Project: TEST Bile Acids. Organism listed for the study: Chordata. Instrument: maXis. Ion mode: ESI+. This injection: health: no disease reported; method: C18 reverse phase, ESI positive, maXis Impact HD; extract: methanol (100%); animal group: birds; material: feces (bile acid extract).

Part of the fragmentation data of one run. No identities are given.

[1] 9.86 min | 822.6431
{"mass": [822.6436, 264.2646, 184.0724, 355.0716, 167.0557, 299.0658, 360.0303, 359.0270, 301.0611, 300.0641, 357.0635, 373.1008, 356.0694, 303.0160, 361.0255, 252.2641, 616.6136, 429.0824, 416.0298, 415.0337, 639.4357, 223.0597, 646.6342, 559.5218, 344.0709, 302.1434, 730.1566, 146.9818, 373.0779, 819.5886, 197.0757, 112.1203, 169.0593, 371.0989, 220.1782, 358.0561],
 "I": [100, 16, 11, 11, 8, 8, 8, 7, 7, 7, 7, 6, 6, 6, 6, 5, 5, 4, 4, 4, 4, 3, 3, 3, 3, 3, 3, 3, 3, 3, 3, 3, 3, 3, 3, 3]}

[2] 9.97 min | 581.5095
{"mass": [581.5093, 579.4910, 324.2898, 195.1199, 280.2599, 579.3431, 185.0846, 578.3427, 282.2936],
 "I": [100, 11, 10, 5, 4, 4, 4, 4, 4]}

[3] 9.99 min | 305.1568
{"mass": [305.1560, 193.0135, 226.0999, 303.1415, 189.0499, 258.2356, 190.1030],
 "I": [100, 8, 6, 6, 5, 5, 5]}

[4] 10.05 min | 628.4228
{"mass": [572.3763, 574.3696, 588.4008, 573.3744, 530.3278, 587.3877, 320.0946, 325.0913, 311.0782, 590.4041, 529.3159, 571.3709, 589.4025, 605.4031, 291.0911, 267.0835, 575.3701, 249.0758, 531.3268, 322.0819, 585.3837, 543.3318, 607.3997, 251.0584, 606.4144, 625.5368, 532.3299, 261.0727, 245.0494, 355.0696, 353.1195, 308.0984, 338.1030, 336.1229, 339.1089, 377.1664],
 "I": [100, 56, 49, 38, 36, 29, 22, 21, 21, 20, 18, 18, 18, 17, 17, 16, 16, 15, 14, 14, 14, 14, 13, 12, 11, 11, 11, 10, 10, 10, 10, 10, 10, 9, 9, 9]}

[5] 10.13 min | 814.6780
{"mass": [264.2684, 184.0731, 252.2678, 616.5988, 265.2722, 617.6035, 634.6096, 282.2790, 185.0778, 604.6012, 796.6650, 605.6056, 266.2808, 283.2829, 618.6100, 635.6273, 370.3694],
 "I": [100, 80, 18, 17, 16, 12, 8, 8, 8, 5, 4, 4, 4, 4, 4, 3, 3]}

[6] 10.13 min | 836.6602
{"mass": [836.6600, 184.0736, 832.5796, 773.5131, 780.5573, 104.1099, 783.5613, 185.0781, 833.6669, 776.5078, 833.5699, 650.5221, 122.0570, 649.5143, 174.1007, 355.0693, 550.3758],
 "I": [100, 28, 2, 2, 2, 2, 2, 2, 2, 2, 2, 2, 1, 1, 1, 1, 1]}

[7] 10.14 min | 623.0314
{"mass": [540.0064, 623.0314, 477.9883, 558.0148, 475.9924, 393.9706, 455.9855, 413.9785, 415.9715, 541.0098, 351.9581, 331.9531, 290.9264, 289.9419, 457.9806, 333.9532, 329.9612, 353.9579, 395.9658, 478.9792, 373.9648, 291.9423, 247.9350, 274.9326, 309.9495, 559.0175],
 "I": [100, 97, 35, 34, 24, 22, 20, 15, 14, 10, 9, 9, 8, 8, 6, 5, 5, 5, 5, 5, 4, 4, 4, 4, 4, 3]}

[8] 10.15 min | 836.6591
{"mass": [836.6556, 184.0732, 146.9808, 627.5369, 185.0728, 832.5774, 773.5090, 774.5184, 650.5159, 147.9889, 341.3150, 649.5054, 782.5743, 217.0399, 577.5181, 206.9734, 470.2875, 833.5675, 356.1988, 148.9915],
 "I": [100, 60, 9, 5, 5, 4, 4, 4, 3, 3, 3, 3, 3, 3, 3, 3, 3, 3, 2, 2]}

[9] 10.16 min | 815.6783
{"mass": [264.2682, 184.0728, 616.6015, 265.2739, 252.2678, 617.6095, 282.2761, 185.0771, 266.2752, 634.6144, 604.5981, 370.3685, 247.2377, 635.6170, 618.6187, 253.2750, 605.6003],
 "I": [100, 57, 24, 17, 17, 14, 12, 12, 8, 6, 6, 5, 5, 5, 4, 4, 4]}

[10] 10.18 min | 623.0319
{"mass": [623.0326, 540.0059, 558.0173, 477.9890, 455.9891, 393.9709, 475.9935, 415.9747, 413.9758, 541.0109, 331.9507, 289.9432, 351.9587, 457.9847, 287.9480, 373.9649, 395.9717, 353.9510, 391.9763, 478.9835, 559.0262, 329.9588],
 "I": [100, 95, 35, 34, 23, 22, 19, 13, 13, 13, 9, 7, 6, 5, 5, 5, 5, 5, 4, 4, 4, 4]}

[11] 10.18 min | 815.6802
{"mass": [184.0740, 264.2693, 616.6023, 252.2689, 634.6128, 617.6034, 282.2800, 265.2693, 185.0747, 370.3642, 283.2865, 604.6026, 186.0801, 124.9985, 605.5906, 618.6095, 796.6641, 619.6262, 812.6257],
 "I": [100, 84, 27, 17, 15, 13, 11, 10, 9, 7, 7, 7, 6, 6, 4, 4, 4, 4, 4]}

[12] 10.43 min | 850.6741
{"mass": [850.6737, 146.9842, 355.0704, 184.0752, 782.5693, 360.0415, 359.0270, 429.0877, 356.0677, 478.3297, 286.0172, 213.1125, 599.4978, 723.4807, 504.3507, 201.1260, 589.0457, 293.9805, 600.5128, 291.9807, 810.6087],
 "I": [100, 10, 8, 7, 7, 6, 5, 5, 5, 4, 4, 4, 4, 4, 3, 3, 3, 3, 3, 3, 3]}

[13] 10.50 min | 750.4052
{"mass": [709.3774, 710.3815, 711.3800, 712.3796, 622.0439],
 "I": [100, 51, 48, 15, 5]}

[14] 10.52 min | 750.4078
{"mass": [709.3809, 711.3810, 710.3851, 712.3785, 750.4006, 184.0721, 693.3472],
 "I": [100, 55, 49, 13, 4, 3, 3]}

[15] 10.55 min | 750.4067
{"mass": [709.3783, 711.3779, 710.3845, 712.3842, 693.3420],
 "I": [100, 49, 46, 13, 3]}

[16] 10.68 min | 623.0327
{"mass": [540.0052, 623.0312, 477.9895, 558.0155, 393.9701, 455.9891, 475.9951, 415.9706, 331.9521, 457.9843, 413.9792, 351.9606, 541.0002, 621.4144, 353.9489, 287.9479, 269.9450, 291.9380, 373.9626, 354.9478, 391.9726, 245.9327, 371.9687, 494.0076, 329.9657, 208.9641, 191.9539, 311.9455, 248.9782, 292.9199, 496.0022, 395.9629, 333.9534, 559.0183, 309.9502, 285.9533],
 "I": [100, 86, 47, 41, 33, 27, 22, 15, 14, 12, 11, 10, 10, 7, 7, 7, 6, 5, 5, 5, 5, 5, 5, 5, 5, 5, 5, 4, 4, 4, 4, 4, 4, 4, 4, 4]}

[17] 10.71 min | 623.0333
{"mass": [623.0342, 540.0068, 558.0171, 477.9897, 475.9922, 393.9714, 455.9858, 415.9750, 541.0096, 353.9520, 351.9584, 331.9487, 413.9772, 457.9831, 333.9490, 289.9377, 559.0145, 292.9269, 621.4290, 329.9596, 394.9724, 287.9510, 395.9690, 291.9431, 352.9427, 349.9655, 309.9523, 620.4359, 248.9810, 268.9905],
 "I": [100, 94, 43, 40, 33, 24, 22, 19, 17, 11, 11, 10, 10, 9, 9, 8, 6, 6, 5, 5, 5, 5, 5, 5, 5, 4, 4, 4, 4, 4]}

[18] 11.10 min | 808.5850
{"mass": [184.0734, 146.9820, 625.5195, 749.5073, 603.5375, 750.5041, 164.9900, 168.9699],
 "I": [100, 15, 10, 9, 7, 6, 3, 3]}

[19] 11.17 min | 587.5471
{"mass": [587.5482, 521.9664, 225.1080, 294.0348, 585.5349, 246.0062, 344.2404, 293.0192, 226.9926],
 "I": [100, 4, 4, 4, 4, 4, 4, 4, 4]}

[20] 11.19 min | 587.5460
{"mass": [587.5461, 157.9918, 191.1827, 228.0661, 140.9912, 218.9774, 292.0555],
 "I": [100, 5, 4, 4, 4, 4, 4]}

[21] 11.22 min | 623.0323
{"mass": [623.0328, 540.0068, 477.9914, 558.0153, 475.9971, 455.9880, 621.4219, 413.9770, 331.9555, 416.9668, 329.9650, 415.9799, 353.9518, 541.0103, 291.9405, 254.9277, 289.9430, 457.9740, 393.9785, 290.9302, 350.9480, 478.9832, 373.9680, 183.0137, 414.9533, 310.0241, 263.1316, 619.4401, 351.9579, 245.9321, 542.0086, 336.9525, 391.9830, 190.1318, 229.9777, 602.0076],
 "I": [100, 97, 46, 33, 21, 20, 17, 15, 14, 11, 10, 10, 9, 9, 9, 8, 8, 8, 7, 6, 6, 6, 5, 5, 5, 5, 5, 5, 5, 4, 4, 4, 4, 4, 4, 4]}

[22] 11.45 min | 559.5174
{"mass": [559.5187, 557.4386, 365.2213, 143.0526, 297.0831, 111.0192, 235.0179, 204.9706, 204.0613, 220.9947],
 "I": [100, 12, 8, 6, 5, 5, 5, 5, 5, 5]}

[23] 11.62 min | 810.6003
{"mass": [184.0733, 749.5148, 146.9826, 808.5909, 185.0784, 810.6009, 625.5165, 626.5320, 603.5487, 750.5126, 808.5300, 761.4330, 610.1839, 627.5111],
 "I": [100, 16, 13, 11, 10, 9, 8, 7, 6, 5, 4, 4, 3, 3]}

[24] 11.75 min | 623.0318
{"mass": [540.0065, 623.0332, 558.0159, 477.9933, 393.9705, 415.9721, 455.9839, 289.9427, 541.0101, 331.9531, 329.9565, 478.9995, 621.4427, 413.9801, 373.9614, 336.9540, 457.9890, 267.9429, 353.9570, 476.9923, 475.9893, 495.9998, 352.9474, 185.9452, 391.9821, 351.9514, 127.9922, 559.0248, 309.9485, 333.9513, 620.4392, 542.0045, 227.9869, 394.9654, 125.9893, 156.9891],
 "I": [100, 83, 32, 25, 24, 23, 19, 15, 12, 10, 10, 9, 8, 8, 8, 8, 7, 7, 7, 7, 6, 6, 6, 6, 5, 5, 5, 5, 4, 4, 4, 4, 4, 4, 4, 4]}

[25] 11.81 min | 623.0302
{"mass": [540.0048, 623.0319, 477.9898, 558.0197, 415.9767, 393.9698, 455.9904, 541.0054, 475.9987, 349.9744, 621.4274, 331.9525, 413.9736, 373.9619, 311.9482, 290.0111, 395.9648, 289.9487, 478.9838, 125.9891, 329.9503, 353.9560, 332.9425, 351.9597, 496.0042, 559.0142, 411.9846, 252.9334, 204.9856, 354.9429, 135.0826, 429.9843, 477.0249, 158.9609, 457.9757, 291.9348],
 "I": [100, 84, 39, 29, 23, 22, 22, 15, 14, 14, 12, 12, 11, 11, 7, 7, 7, 6, 6, 6, 6, 6, 5, 5, 5, 5, 5, 5, 4, 4, 4, 4, 4, 4, 4, 4]}

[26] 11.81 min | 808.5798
{"mass": [184.0741, 146.9819, 625.5208, 808.5756, 749.5074, 750.5065, 164.9890, 626.5182, 756.9867, 237.0428, 239.2406, 304.9674, 140.0681, 186.0795, 604.5264, 149.0132, 218.0291],
 "I": [100, 34, 20, 16, 12, 10, 6, 4, 4, 3, 3, 3, 3, 3, 3, 3, 3]}

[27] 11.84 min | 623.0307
{"mass": [623.0265, 540.0089, 558.0146, 477.9873, 455.9836, 393.9684, 475.9925, 415.9667, 333.9504, 621.4222, 331.9532, 457.9776, 413.9771, 559.0120, 541.0128, 411.9769, 620.4303, 270.9821, 351.9611, 147.9558, 414.9789, 274.9375, 354.9361, 290.9126, 391.9694, 291.9400, 185.0120, 282.2817, 285.9470, 269.9250, 170.9934],
 "I": [100, 96, 43, 38, 36, 36, 23, 18, 16, 16, 16, 14, 13, 12, 11, 9, 9, 9, 9, 8, 7, 6, 6, 6, 6, 6, 6, 6, 6, 6, 5]}

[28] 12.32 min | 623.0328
{"mass": [623.0313, 540.0055, 558.0147, 477.9877, 393.9701, 455.9866, 475.9935, 541.0105, 331.9533, 415.9715, 413.9751, 351.9583, 289.9424, 457.9831, 395.9655, 353.9553, 478.9919, 290.9271, 559.0239],
 "I": [100, 98, 36, 33, 20, 18, 16, 13, 12, 12, 11, 11, 8, 5, 5, 5, 5, 4, 4]}

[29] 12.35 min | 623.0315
{"mass": [623.0321, 540.0062, 477.9911, 558.0162, 475.9940, 393.9698, 455.9865, 541.0078, 415.9723, 413.9770, 331.9521, 351.9619, 289.9426, 457.9817, 373.9642, 291.9373, 395.9683, 353.9554, 559.0159, 269.9338, 287.9469],
 "I": [100, 91, 34, 32, 22, 19, 18, 14, 11, 11, 8, 8, 6, 6, 4, 4, 4, 4, 4, 4, 4]}

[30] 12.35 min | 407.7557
{"mass": [355.1923, 335.1677, 337.1819, 353.1798, 163.0132, 356.1958, 124.9996, 333.1529, 181.0253, 184.0722, 347.1857, 189.0050, 357.1865, 199.0234, 185.0096, 338.1866, 354.1907, 213.0162, 229.0608, 203.0199, 239.2368, 191.0005, 274.0181, 174.9874, 312.0297, 378.2096, 351.1627, 339.1910, 336.1706, 181.0524, 240.1001, 331.1476, 177.0044, 327.1711, 121.0998, 179.0512],
 "I": [100, 83, 51, 47, 41, 38, 28, 27, 25, 24, 21, 18, 16, 15, 14, 13, 13, 12, 12, 11, 10, 10, 10, 10, 10, 10, 9, 9, 9, 8, 7, 7, 7, 7, 7, 7]}

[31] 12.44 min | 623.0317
{"mass": [623.0318, 540.0054, 477.9882, 558.0166, 475.9936, 393.9696, 455.9866, 415.9731, 413.9775, 541.0101, 331.9524, 351.9594, 457.9819, 289.9439, 478.9858, 269.9361, 329.9572, 373.9597, 353.9552, 290.9270],
 "I": [100, 90, 38, 30, 22, 18, 17, 12, 11, 10, 9, 8, 7, 5, 5, 4, 4, 4, 4, 4]}

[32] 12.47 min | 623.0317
{"mass": [623.0325, 540.0056, 477.9889, 558.0164, 393.9703, 455.9867, 475.9915, 413.9789, 415.9722, 331.9542, 541.0093, 351.9594, 457.9828, 269.9360, 353.9562, 289.9424, 395.9678, 478.9874],
 "I": [100, 99, 40, 34, 23, 22, 20, 13, 13, 11, 11, 9, 6, 5, 5, 5, 4, 4]}

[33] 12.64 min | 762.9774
{"mass": [695.9686, 677.9622, 739.9706, 721.9534, 184.0716, 602.0240, 540.0063, 678.9595, 722.9615, 622.0338, 696.9712, 564.0321, 589.9288, 705.9739, 693.9708, 719.0046, 232.9252, 737.9812, 394.0054, 713.9766, 378.0345, 329.9464, 519.9917, 502.0073, 719.9476, 415.9834, 476.0187, 745.6119, 171.9602, 312.9464, 711.9747, 740.9712, 517.9969, 723.9722, 720.9406, 256.9253],
 "I": [100, 86, 67, 56, 44, 37, 26, 22, 20, 18, 16, 12, 11, 11, 9, 8, 8, 8, 7, 7, 7, 7, 6, 6, 6, 6, 6, 6, 6, 6, 6, 6, 6, 5, 5, 5]}

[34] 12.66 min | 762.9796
{"mass": [695.9732, 677.9618, 602.0214, 739.9642, 721.9631, 184.0749, 540.0025, 622.0334, 675.9827, 696.9763, 582.0128, 266.9175, 678.9761, 711.9629, 655.9614, 740.9634, 564.0357, 478.0037, 737.9708, 679.9844, 393.9793, 538.0206, 694.9926, 520.0009, 705.9873, 719.0035, 723.9439, 370.8586, 693.9450, 676.9533, 714.0044, 176.1069, 722.9468, 697.9608, 741.9684, 720.9715],
 "I": [100, 73, 67, 53, 51, 37, 21, 18, 14, 13, 13, 13, 13, 12, 12, 12, 10, 9, 8, 8, 7, 7, 7, 7, 7, 7, 7, 6, 6, 6, 6, 6, 6, 5, 5, 5]}

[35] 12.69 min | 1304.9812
{"mass": [701.9595, 703.9553, 1304.9868, 622.0250, 683.9503, 702.9609, 705.9753, 724.9848, 711.9578, 685.9420, 686.9376, 684.9588, 677.9461, 726.9747, 602.0186, 940.3781, 1080.4545, 376.8342, 960.0515, 721.9727, 704.9666, 1193.4979],
 "I": [100, 52, 37, 28, 24, 19, 15, 11, 9, 7, 5, 4, 4, 4, 4, 4, 4, 4, 4, 4, 4, 4]}

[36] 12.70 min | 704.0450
{"mass": [644.0085, 602.0186, 645.0010, 622.0328, 115.9645, 214.9221, 685.9776, 525.1880, 250.9391, 120.0813, 623.2394, 520.7432, 256.9247, 201.9570, 455.9880, 528.7305],
 "I": [100, 28, 18, 13, 8, 8, 8, 7, 6, 6, 6, 5, 5, 5, 5, 5]}

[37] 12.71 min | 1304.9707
{"mass": [701.9580, 703.9600, 1304.9768, 702.9608, 622.0200, 683.9572, 704.9652, 685.9453, 603.6972, 253.9120, 1189.4081, 711.9614, 713.9500, 705.9770, 712.9536, 935.5779, 1023.8551],
 "I": [100, 48, 32, 30, 26, 22, 13, 11, 6, 6, 5, 5, 5, 5, 4, 4, 4]}

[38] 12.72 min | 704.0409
{"mass": [644.0064, 602.0267, 250.9349, 645.0004, 622.0308, 512.4136, 673.6263, 467.7884, 272.9485, 374.8411, 586.7640, 587.5090, 435.1537, 685.9869, 229.0093],
 "I": [100, 25, 8, 6, 6, 6, 6, 5, 4, 4, 4, 4, 4, 4, 4]}

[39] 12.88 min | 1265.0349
{"mass": [644.0091, 622.0297, 645.0110, 646.0162, 1131.4789],
 "I": [100, 24, 11, 7, 4]}

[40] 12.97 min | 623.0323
{"mass": [540.0060, 623.0314, 477.9896, 558.0162, 393.9702, 475.9938, 455.9882, 413.9758, 415.9717, 331.9534, 541.0106, 351.9598, 289.9436, 457.9832, 395.9668, 287.9467, 353.9562, 329.9581, 373.9652, 478.9883],
 "I": [100, 99, 38, 34, 22, 21, 20, 14, 13, 12, 11, 8, 7, 7, 5, 5, 4, 4, 4, 4]}
